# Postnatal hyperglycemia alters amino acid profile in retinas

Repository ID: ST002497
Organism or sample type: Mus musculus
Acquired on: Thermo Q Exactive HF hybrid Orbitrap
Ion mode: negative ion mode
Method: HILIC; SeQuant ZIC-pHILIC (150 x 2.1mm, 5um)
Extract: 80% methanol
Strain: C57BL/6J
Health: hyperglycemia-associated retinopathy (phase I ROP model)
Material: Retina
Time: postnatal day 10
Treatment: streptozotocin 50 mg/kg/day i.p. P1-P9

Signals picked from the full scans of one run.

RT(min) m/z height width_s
6.20 137.035 4.5e4 24
6.20 184.967 3.9e4 27
6.20 110.957 3.6e4 13
6.20 197.042 3.3e4 16
6.20 346.049 2.8e4 19
6.24 166.956 4.9e4 29
6.24 206.046 2.8e4 27
6.24 210.985 1.6e4 22
6.27 122.966 6.3e4 29
6.27 154.946 2.9e4 20
6.27 173.957 2.5e4 20
6.27 94.996 2.3e4 17
6.27 294.903 2.2e4 21
6.27 385.129 1.9e4 11
6.27 215.128 1.7e4 27
6.29 301.072 2.9e4 11
6.29 232.924 2.1e4 17
6.29 222.914 1.7e4 20
6.31 147.066 7.3e4 7
6.31 228.931 7.0e4 24
6.31 119.994 2.3e4 65
6.31 218.008 1.6e4 16
6.31 401.078 1.6e4 25
6.33 339.983 3.7e4 12
6.33 156.942 2.6e4 26
6.33 134.972 2.5e4 22
6.33 368.077 1.6e4 15
6.36 190.017 4.7e4 18
6.36 227.992 4.0e4 12
6.36 202.072 2.6e4 11
6.36 462.173 2.3e4 12
6.36 256.919 2.2e4 9
6.36 293.964 2.0e4 12
6.36 355.016 1.6e4 8
6.38 203.032 4.1e4 15
6.38 148.006 3.1e4 16
6.38 251.078 1.9e4 20
6.38 243.025 1.7e4 13
6.40 187.999 9.2e4 13
6.40 164.057 8.3e4 18
6.40 88.039 7.7e4 31
6.40 165.978 3.0e4 21
6.45 93.000 7.3e4 30
6.45 111.040 3.8e4 5
6.45 163.039 3.5e4 20
6.45 166.055 2.8e4 21
6.45 203.834 1.7e4 37
6.47 147.067 8.6e4 13
6.47 135.044 4.5e4 22
6.47 371.008 3.8e4 14
6.47 174.078 3.0e4 20
6.47 173.046 2.5e4 22
6.47 167.016 2.1e4 19
6.47 217.084 2.0e4 5
6.47 119.035 2.0e4 19
6.47 143.035 1.8e4 19
6.51 305.036 1.2e5 19
6.51 432.069 3.2e4 11
6.51 144.065 1.8e4 26
6.54 111.040 1.4e5 9
6.54 190.071 3.9e4 16
6.54 447.102 2.0e4 13
6.54 434.087 1.7e4 13
6.54 210.043 1.7e4 15
6.56 434.141 2.4e4 14
6.56 460.157 2.2e4 14
6.59 111.040 1.3e5 7
6.59 110.997 1.2e5 12
6.59 242.992 5.2e4 25
6.59 116.927 2.6e4 24
6.59 139.050 2.6e4 22
6.59 187.108 1.9e4 27
6.59 160.062 1.7e4 6
6.62 531.096 6.6e4 15
6.62 454.150 4.3e4 21
6.62 106.059 4.2e4 26
6.62 161.046 3.1e4 8
6.62 142.050 3.1e4 25
6.62 188.057 2.8e4 29
6.62 553.078 2.2e4 14
6.62 146.046 1.7e4 13
6.65 271.039 9.4e4 18
6.65 200.055 6.6e4 18
6.65 244.059 5.9e4 21
6.65 301.140 3.4e4 17
6.65 309.034 2.5e4 24
6.65 299.020 2.0e4 18
6.65 431.178 1.9e4 15
6.65 775.165 1.7e4 11
6.65 515.109 1.6e4 15
6.67 542.176 6.2e4 15
6.67 147.066 5.5e4 6
6.67 322.988 3.3e4 25
6.67 413.168 2.7e4 24
6.67 94.963 2.5e4 17
6.67 381.006 2.5e4 25
6.67 106.021 2.2e4 13
6.70 110.024 1.0e5 20
6.70 298.106 9.8e4 18
6.70 430.123 4.0e4 13
6.70 152.034 3.0e4 22
6.70 341.039 2.7e4 20
6.70 304.078 2.7e4 21
6.70 111.082 2.3e4 14
6.70 122.024 1.9e4 26
6.70 411.109 1.8e4 18
6.70 386.120 1.8e4 17
6.70 156.066 1.6e4 25
6.72 112.016 1.0e5 17
6.72 243.130 7.2e4 17
6.72 140.034 2.8e4 21
6.72 494.121 2.5e4 15
6.72 591.106 2.5e4 20
6.72 110.955 1.7e4 9
6.75 111.040 1.6e5 6
6.75 495.118 1.1e5 16
6.75 110.997 9.7e4 9
6.75 433.073 8.5e4 21
6.75 328.045 7.6e4 21
6.75 164.108 6.3e4 9
6.75 423.065 5.1e4 13
6.75 121.028 3.9e4 18
6.75 166.077 3.2e4 18
6.75 127.896 2.2e4 96
6.77 394.092 1.4e5 15
6.77 189.003 9.2e4 30
6.77 89.038 9.0e4 6
6.77 424.103 6.2e4 16
6.77 348.068 3.8e4 20
6.77 435.089 3.8e4 22
6.77 216.088 3.5e4 14
6.77 111.008 2.8e4 95
6.77 667.135 2.3e4 9
6.77 645.153 1.9e4 9
6.77 289.140 1.8e4 17
6.77 204.063 1.7e4 15
6.77 572.115 1.6e4 13
6.79 150.022 7.8e4 19
6.79 481.194 3.6e4 22
6.79 324.986 3.2e4 25
6.79 588.144 2.0e4 9
6.79 250.075 1.7e4 20
6.82 111.040 8.1e4 7
6.82 180.033 5.8e4 24
6.82 380.098 4.1e4 11
6.82 425.013 2.7e4 21
6.82 165.068 2.4e4 14
6.82 217.083 2.2e4 4
6.82 905.057 1.7e4 20
6.84 147.044 1.2e5 17
6.84 173.095 8.4e4 16
6.84 157.051 7.5e4 8
6.84 164.032 6.0e4 11
6.84 559.104 4.8e4 12
6.84 161.046 3.2e4 8
6.84 406.092 2.9e4 13
6.84 120.044 2.4e4 18
6.84 185.082 2.4e4 14
6.84 96.984 2.2e4 46
6.84 184.062 1.7e4 13
6.84 156.074 1.6e4 10
6.86 322.092 1.2e5 16
6.86 245.077 1.1e5 18
6.86 287.070 1.9e4 21
6.86 201.057 1.8e4 7
6.89 340.083 4.4e4 11
6.91 341.079 1.3e5 13
6.91 480.113 6.7e4 17
6.91 437.067 5.8e4 9
6.91 135.115 2.5e4 6
6.91 239.140 2.5e4 116
6.91 238.127 1.7e4 11
6.93 300.110 1.1e5 13
6.93 350.109 5.3e4 24
6.93 278.070 3.0e4 12
6.93 333.094 2.7e4 15
6.95 346.119 8.0e4 22
6.95 309.025 5.1e4 14
6.95 381.116 3.7e4 12
6.95 310.137 2.7e4 9
6.97 294.049 3.9e4 17
6.97 504.140 3.4e4 12
6.97 332.119 2.3e4 15
6.97 338.037 2.1e4 17
6.99 89.084 7.9e4 9
6.99 223.963 5.1e4 18
6.99 121.028 4.7e4 27
6.99 292.140 4.0e4 22
6.99 905.072 3.4e4 14
6.99 98.966 2.4e4 10
7.01 287.989 1.2e5 16
7.01 329.036 7.8e4 14
7.01 162.022 7.3e4 15
7.01 308.996 7.2e4 19
7.01 357.058 5.0e4 14
7.01 92.031 4.5e4 16
7.01 290.983 4.4e4 16
7.01 279.345 3.9e4 15
7.04 294.055 1.6e5 19
7.04 147.067 1.3e5 13
7.04 269.979 5.4e4 18
7.04 137.034 5.0e4 21
7.04 89.255 4.9e4 19
7.04 88.791 4.8e4 19
7.04 88.792 4.2e4 23
7.04 93.018 4.2e4 47
7.04 609.093 4.2e4 13
7.04 226.269 3.9e4 18
7.04 271.975 2.9e4 14
7.04 186.999 2.8e4 16
7.04 233.154 2.1e4 83
7.04 134.022 2.1e4 14
7.04 192.022 1.6e4 23
7.06 222.853 7.8e4 11
7.06 89.254 5.7e4 14
7.06 289.985 5.1e4 19
7.06 214.073 5.1e4 10
7.06 186.994 5.0e4 13
7.06 461.768 4.8e4 16
7.06 211.008 4.5e4 18
7.06 119.060 3.6e4 13
7.06 148.990 2.5e4 10
7.08 71.013 1.6e5 18
7.08 223.039 1.5e5 15
7.08 192.997 5.7e4 18
7.08 905.054 4.7e4 15
7.08 353.542 4.3e4 16
7.08 473.200 3.9e4 15
7.08 115.443 3.0e4 15
7.08 124.000 2.9e4 26
7.08 100.563 2.3e4 19
7.08 78.293 2.0e4 22
7.10 179.055 1.4e5 14
7.10 175.061 1.1e5 11
7.10 149.046 1.1e5 15
7.10 226.083 1.0e5 14
7.10 115.020 9.6e4 17
7.10 225.089 7.5e4 13
7.10 473.054 5.9e4 11
7.10 628.513 4.6e4 13
7.10 174.078 4.4e4 10
7.10 185.154 3.0e4 11
7.10 78.294 2.4e4 15
7.10 69.836 2.2e4 22
7.12 105.045 1.6e5 13
7.12 235.082 1.5e5 15
7.12 118.040 1.5e5 10
7.12 108.019 1.5e5 11
7.12 177.077 1.5e5 13
7.12 134.035 1.5e5 13
7.12 189.077 1.5e5 11
7.12 172.062 1.4e5 11
7.12 162.066 1.2e5 11
7.12 129.018 1.1e5 10
7.12 117.019 1.1e5 10
7.12 202.073 1.1e5 11
7.12 116.024 1.1e5 9
7.12 138.066 1.0e5 11
7.12 213.089 9.8e4 10
7.12 219.013 9.8e4 23
7.12 144.056 9.3e4 11
7.12 173.082 9.0e4 13
7.12 146.071 8.8e4 9
7.12 190.072 8.7e4 19
7.12 160.050 8.6e4 11
7.12 216.088 8.4e4 11
7.12 198.078 7.9e4 13
7.12 161.082 7.8e4 11
7.12 158.046 7.8e4 10
7.12 184.062 7.5e4 11
7.12 173.046 7.3e4 11
7.12 88.793 6.9e4 11
7.12 135.055 6.6e4 11
7.12 201.077 6.5e4 11
7.12 210.078 6.4e4 10
7.12 200.093 6.4e4 11
7.12 148.062 5.9e4 11
7.12 188.057 5.9e4 10
7.12 135.066 5.8e4 13
7.12 229.084 5.6e4 6
7.12 183.067 5.6e4 9
7.12 243.100 5.4e4 10
7.12 154.061 5.4e4 14
7.12 151.061 5.3e4 10
7.12 203.093 5.2e4 11
7.12 340.090 5.0e4 9
7.12 196.062 4.8e4 11
7.12 96.055 4.8e4 13
7.12 146.035 4.6e4 10
7.12 212.093 4.6e4 10
7.12 134.071 4.6e4 10
7.12 185.082 4.5e4 11
7.12 199.073 4.0e4 11
7.12 226.266 4.0e4 7
7.12 155.035 3.8e4 11
7.12 167.057 3.5e4 29
7.12 279.341 3.4e4 19
7.12 176.057 3.3e4 10
7.12 190.988 3.2e4 22
7.12 133.886 3.1e4 17
7.12 239.105 3.0e4 11
7.12 267.110 2.9e4 11
7.12 330.978 2.7e4 10
7.14 222.856 5.9e4 20
7.14 161.045 3.9e4 18
7.14 258.921 3.4e4 9
7.14 336.898 3.1e4 13
7.14 186.997 3.1e4 19
7.14 147.029 2.6e4 28
7.14 366.963 2.1e4 18
7.16 337.015 1.0e5 10
7.16 204.087 7.6e4 13
7.16 158.015 4.3e4 24
7.16 198.026 2.3e4 9
7.16 201.057 2.1e4 14
7.18 154.946 5.2e4 13
7.18 260.096 4.1e4 13
7.18 232.924 3.2e4 6
7.18 174.954 2.8e4 9
7.18 240.995 2.0e4 6
7.20 220.008 1.5e5 10
7.20 204.050 5.1e4 12
7.20 194.939 4.3e4 13
7.20 236.998 4.2e4 8
7.20 262.977 3.9e4 9
7.20 173.956 3.8e4 10
7.20 186.113 3.0e4 11
7.20 134.972 2.9e4 9
7.20 302.970 2.4e4 5
7.20 146.024 2.3e4 96
7.22 162.959 6.7e4 9
7.22 166.956 5.8e4 14
7.22 188.938 5.3e4 11
7.22 107.933 4.5e4 26
7.22 235.039 3.4e4 19
7.22 156.942 3.3e4 9
7.22 68.013 2.8e4 13
7.22 276.931 2.1e4 10
7.25 122.966 4.9e4 11
7.25 241.990 3.2e4 8
7.25 184.967 2.1e4 9
7.25 168.049 2.0e4 34
7.25 156.954 1.9e4 7
7.27 152.001 1.1e5 19
7.27 313.931 5.3e4 13
7.27 236.953 3.7e4 14
7.27 215.064 2.3e4 8
7.27 250.036 1.9e4 5
7.27 198.953 1.8e4 22
7.29 207.944 2.6e4 9
7.29 237.950 2.0e4 15
7.29 206.046 2.0e4 12
7.29 187.062 1.7e4 23
7.31 145.051 1.4e5 5
7.31 101.980 5.3e4 14
7.31 125.899 5.1e4 24
7.31 201.112 2.0e4 21
7.34 130.113 4.3e4 13
7.34 130.059 3.9e4 12
7.34 186.957 2.3e4 8
7.36 231.943 7.2e4 10
7.36 231.098 6.5e4 22
7.36 241.898 4.1e4 4
7.36 374.033 3.3e4 8
7.36 273.076 3.1e4 16
7.36 329.048 2.9e4 13
7.36 157.051 2.8e4 5
7.36 339.927 2.7e4 8
7.36 316.921 2.5e4 8
7.36 254.015 2.5e4 28
7.36 251.999 2.0e4 16
7.38 116.034 1.1e5 16
7.38 225.926 3.9e4 9
7.38 148.969 3.7e4 14
7.38 136.100 3.3e4 17
7.38 165.031 2.6e4 21
7.38 437.028 2.3e4 12
7.38 147.962 1.8e4 13
7.40 189.003 1.1e5 18
7.40 150.920 8.4e4 13
7.40 209.948 6.5e4 12
7.40 350.082 1.8e4 10
7.43 124.983 6.1e4 11
7.43 152.918 4.4e4 13
7.43 193.071 3.9e4 20
7.43 294.094 3.7e4 18
7.43 196.072 3.6e4 13
7.46 236.004 1.1e5 24
7.46 357.089 4.0e4 18
7.46 130.060 4.0e4 11
7.46 449.116 2.5e4 15
7.46 328.100 2.3e4 15
7.48 352.051 1.5e5 16
7.48 91.039 8.9e4 6
7.48 157.051 5.5e4 6
7.48 533.185 5.2e4 12
7.48 134.035 3.6e4 13
7.48 620.132 2.5e4 13
7.48 222.063 2.0e4 9
7.48 131.083 1.7e4 17
